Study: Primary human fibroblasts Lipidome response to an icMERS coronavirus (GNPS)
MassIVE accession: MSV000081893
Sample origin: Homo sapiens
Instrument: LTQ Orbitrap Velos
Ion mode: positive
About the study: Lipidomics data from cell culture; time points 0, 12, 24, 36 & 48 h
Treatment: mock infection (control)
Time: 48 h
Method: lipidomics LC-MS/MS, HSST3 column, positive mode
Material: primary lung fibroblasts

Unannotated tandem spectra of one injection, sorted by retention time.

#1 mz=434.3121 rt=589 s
115.0747 12
123.1156 4
129.0901 6
249.1592 9
284.6842 4
319.2990 6
350.2420 46
376.2582 100
416.2901 57
434.3097 41

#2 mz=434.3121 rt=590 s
334.7238 9
350.3528 4
357.3341 4
376.2868 51
416.2964 100
417.2779 40

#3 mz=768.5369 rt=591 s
334.3379 12
385.2618 19
393.3453 24
467.3737 44
471.1043 12
495.3625 16
537.9912 14
585.5563 32
596.4598 12
603.3938 12
627.1111 19
627.8280 20
637.7156 12
639.7365 17
650.4529 14
674.6426 14
681.8661 12
683.3259 24
692.8206 14
705.8988 22
708.4877 22
709.4336 27
710.3939 43
711.8467 16
715.4414 20
723.7107 20
724.5931 100
726.3871 13
728.2531 24
733.5020 37
736.7090 38
737.6127 13
738.4917 13
750.4025 89
751.3153 96
760.0427 13

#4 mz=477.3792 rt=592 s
102.1012 100
209.1198 63
309.3318 4
364.3295 11
376.3094 22
390.3329 18
417.2988 4
419.3999 4
459.3779 14
460.3440 10

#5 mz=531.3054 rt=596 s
156.1332 16
255.2200 7
267.1871 7
315.1513 12
341.3077 8
343.2124 8
365.3480 7
376.2705 69
385.3689 8
387.2635 42
391.3849 31
399.2423 12
411.2771 10
413.3159 10
415.2746 12
418.3849 8
419.3192 12
425.4453 7
429.3426 19
430.2935 45
431.3785 16
437.2528 9
443.3427 19
455.3605 13
457.4159 19
471.2788 56
473.3611 37
474.4803 8
484.5179 7
486.9397 13
495.3321 12
496.2479 21
499.1606 37
512.4905 7
513.4150 100
514.2867 35

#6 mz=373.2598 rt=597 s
257.1467 4
271.1656 6
289.2589 4
299.2377 7
313.2011 10
315.2669 5
317.1167 100
327.2358 7
337.2476 5
341.3078 5
355.2304 85
356.2082 19

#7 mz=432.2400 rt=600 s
98.9839 39
99.0442 5
101.0595 5
105.0695 94
111.0436 12
119.0489 6
121.0644 34
121.1007 4
129.0546 11
133.0854 11
147.0645 8
149.0596 5
184.1322 5
204.1015 6
211.1314 7
331.1293 100
344.0158 5
348.2264 26
362.0273 4
374.2431 4
387.1919 36
414.2691 14
415.2309 26

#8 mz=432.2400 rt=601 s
320.9784 11
323.0038 7
369.2899 4
387.2263 92
414.3610 19
415.2741 100

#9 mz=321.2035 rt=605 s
245.1719 100
291.2155 10
303.2500 10

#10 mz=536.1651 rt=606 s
149.0444 54
167.0550 15
221.0836 11
223.0629 11
239.0943 7
281.0504 59
299.0610 100
326.9649 5
341.0169 8
344.9754 24
359.0274 15
415.0355 40

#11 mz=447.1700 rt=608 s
259.0121 7
335.0433 16
391.1054 100
447.1679 14

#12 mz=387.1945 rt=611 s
105.0697 19
175.0149 12
231.0773 8
275.0673 9
331.1297 100
387.1919 12

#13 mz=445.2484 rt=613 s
230.1482 5
341.0746 8
369.3792 5
385.3548 6
387.3841 7
413.2178 7
427.4513 24
428.2521 20
429.1775 100

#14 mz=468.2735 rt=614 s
211.1816 6
233.1376 11
235.1155 10
237.2395 7
240.2181 8
261.1298 7
267.2754 7
290.0683 7
312.2770 7
325.3076 7
336.1986 6
352.2597 8
355.2164 7
379.3644 8
380.3835 7
384.3258 11
394.3842 9
395.1714 7
405.3235 11
407.3764 16
408.4178 10
409.4941 24
410.3189 80
411.3050 13
412.2166 8
422.3782 13
423.4268 18
424.3408 8
432.3279 13
433.3311 15
435.4359 6
436.3665 24
449.3502 44
450.3341 100
451.3409 54
459.2661 12

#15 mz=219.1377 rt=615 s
111.0216 6
119.0495 6
135.1299 25
145.1336 4
149.1188 27
159.1545 17
161.1566 18
163.1828 28
173.1601 7
175.1287 11
177.2011 28
178.0153 5
191.1863 24
201.1009 100
202.0544 4

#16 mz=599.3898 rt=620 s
184.1445 51
216.0779 55
298.1955 100
302.1876 26
385.2849 22
459.3195 10
467.4088 40
499.3649 87

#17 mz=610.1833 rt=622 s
149.0444 44
167.0550 14
221.0836 51
225.0421 8
239.0941 32
266.9983 12
281.0506 27
285.0090 97
299.0611 48
344.9756 16
355.0688 100
400.9839 26
415.0357 8
418.9940 16

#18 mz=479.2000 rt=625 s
102.1276 13
103.1308 5
161.0358 5
163.0513 18
179.0462 15
193.0618 28
245.0928 3
367.0695 4
369.1814 2
423.1321 55
447.1684 5
479.1938 100

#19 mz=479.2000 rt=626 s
102.0914 5
367.0005 4
423.1676 100
424.1798 4
440.3660 5
447.2366 20
461.3701 8

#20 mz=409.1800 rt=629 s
140.0577 13
235.2356 4
261.1683 4
277.2325 4
293.2311 4
305.2521 5
306.1743 9
307.2356 8
308.2581 15
309.2906 6
321.3036 8
335.3102 8
336.2926 6
349.2176 24
351.3057 13
353.2867 4
363.2627 11
373.3000 10
374.3305 6
376.2819 4
377.2595 14
390.3142 25
391.2840 100
392.2800 35

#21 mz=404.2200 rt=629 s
154.0862 5
251.1604 49
252.1645 6
292.2006 17
302.1851 12
320.1589 13
320.1944 11
332.1599 15
333.2385 30
334.2410 10
376.2585 100
386.2743 10

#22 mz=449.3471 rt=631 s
337.0483 6
376.2583 100
392.1088 9
393.1110 29

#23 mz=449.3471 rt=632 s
376.3256 100
389.3181 6
391.3584 11
392.1926 8
393.1949 27
404.4022 23
417.3167 5
431.4081 26
432.5001 5

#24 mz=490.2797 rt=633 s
239.1867 8
241.0677 5
281.2284 5
288.1968 9
370.2940 8
371.3448 5
376.3649 8
377.3213 7
378.3303 9
387.2565 17
388.2649 22
389.2439 7
391.3827 5
402.2681 6
403.3016 7
413.3006 6
416.3357 9
417.3176 6
426.4429 6
427.3855 14
430.3062 17
432.3250 20
433.2722 5
434.2147 12
439.3469 8
441.2765 7
443.3504 5
444.3690 8
445.3791 5
449.2537 6
454.4327 7
455.2822 31
458.3169 17
462.4099 6
472.3616 83
473.3143 100

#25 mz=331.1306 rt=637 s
83.0288 5
149.0561 7
174.9931 49
181.0540 7
196.2354 5
209.2084 5
227.0341 9
231.0952 36
253.0805 5
255.0311 5
275.0816 100
277.2780 5
295.3124 6
313.1736 38
314.2144 4

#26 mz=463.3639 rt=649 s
275.0074 15
351.0392 16
376.2587 100
407.1007 55
460.7382 4

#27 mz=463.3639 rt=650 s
376.3093 100
405.3477 5
407.1097 76
407.7657 5
431.4023 7
445.3093 22
446.1935 20
463.3579 16

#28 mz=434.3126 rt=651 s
97.0647 6
98.9840 16
115.0749 7
140.1435 4
165.1014 15
166.1044 6
204.0999 4
281.8833 5
300.9772 4
308.1952 10
332.1331 8
333.1343 13
350.2394 12
371.9307 4
376.2579 100
389.1967 12
416.2835 9
434.3129 36

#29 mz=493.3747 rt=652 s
102.0800 72
118.1443 4
338.3114 6
380.2945 50
381.3102 36
392.3048 100
435.3250 8
461.2535 4
463.2357 5
474.3899 4
475.3788 18
476.3452 14

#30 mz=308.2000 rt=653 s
102.0912 4
207.1122 54
224.1388 34
290.1863 4
291.1699 3
308.1964 100

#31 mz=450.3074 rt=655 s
376.3766 4
377.3973 8
391.2026 14
392.3238 100
393.3235 96
419.3040 5
433.3469 15

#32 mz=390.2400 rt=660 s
289.1953 5
306.2400 100
307.1744 19
362.2694 5
372.2870 11

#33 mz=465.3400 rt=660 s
207.1120 4
308.1959 100
374.2425 36
392.2530 32

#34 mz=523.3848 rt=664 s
132.0669 100
392.3002 8
393.2725 9
421.2957 21
435.4284 4
436.3105 12
449.4189 4
463.2424 11
465.3370 14
477.4100 5
491.4338 12
505.2355 45
506.4174 6
514.3133 4

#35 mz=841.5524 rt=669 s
454.3527 5
455.3948 5
527.6038 4
567.2913 4
625.9434 4
654.9810 6
655.6586 18
656.6492 100
741.6920 6
753.5127 9
754.8618 5
756.6077 4
761.2980 5
781.6366 8
783.6738 4
797.1686 9
806.4546 5
809.5380 10
823.5557 20
824.5505 6

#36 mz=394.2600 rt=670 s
308.1961 16
309.1993 49
310.2020 100
376.2490 62
394.2597 37

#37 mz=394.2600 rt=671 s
309.2382 11
310.2480 6
374.3260 4
375.3198 100
376.2945 69

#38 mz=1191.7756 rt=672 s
337.7191 26
357.2281 22
366.3509 36
372.8473 20
434.2328 18
565.7664 22
615.2188 43
687.3763 14
728.4668 15
750.2662 45
789.6747 9
815.5413 7
819.2845 33
839.3481 29
851.5962 18
863.8466 22
879.6740 33
900.7155 45
910.2974 28
921.3879 32
924.9778 100
949.3370 18
951.6995 22
965.6104 19
975.8088 26
1033.7334 40
1094.6046 72
1104.8622 85
1125.5310 39
1150.5510 20
1159.9243 41
1173.9578 38

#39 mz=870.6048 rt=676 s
323.8228 10
349.4222 14
528.4356 13
531.3939 12
551.3275 14
588.3339 14
625.2577 10
671.3299 13
685.6487 90
686.4462 14
699.1051 10
759.8853 15
766.1351 13
768.6434 20
770.5466 16
782.6696 12
783.6909 45
785.7494 14
789.4867 11
803.5592 100
807.8999 11
809.5089 10
810.8149 10
812.5565 10
813.2955 10
817.8702 12
821.7625 23
834.9183 12
835.6718 34
837.1366 24
838.6392 19
844.2034 12
846.1689 26
852.5377 46
853.5610 39
861.7914 10

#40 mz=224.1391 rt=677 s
123.0981 21
126.1574 6
133.1104 5
139.1643 11
141.1259 14
147.1857 5
149.1413 14
150.1301 12
163.1664 4
164.1474 14
165.1421 32
166.2070 14
167.1573 12
168.1576 14
177.1753 5
178.1707 24
179.2229 6
182.1572 22
182.9294 6
189.2348 11
195.1644 12
196.2170 7
206.2615 100
207.2397 81
208.0519 17
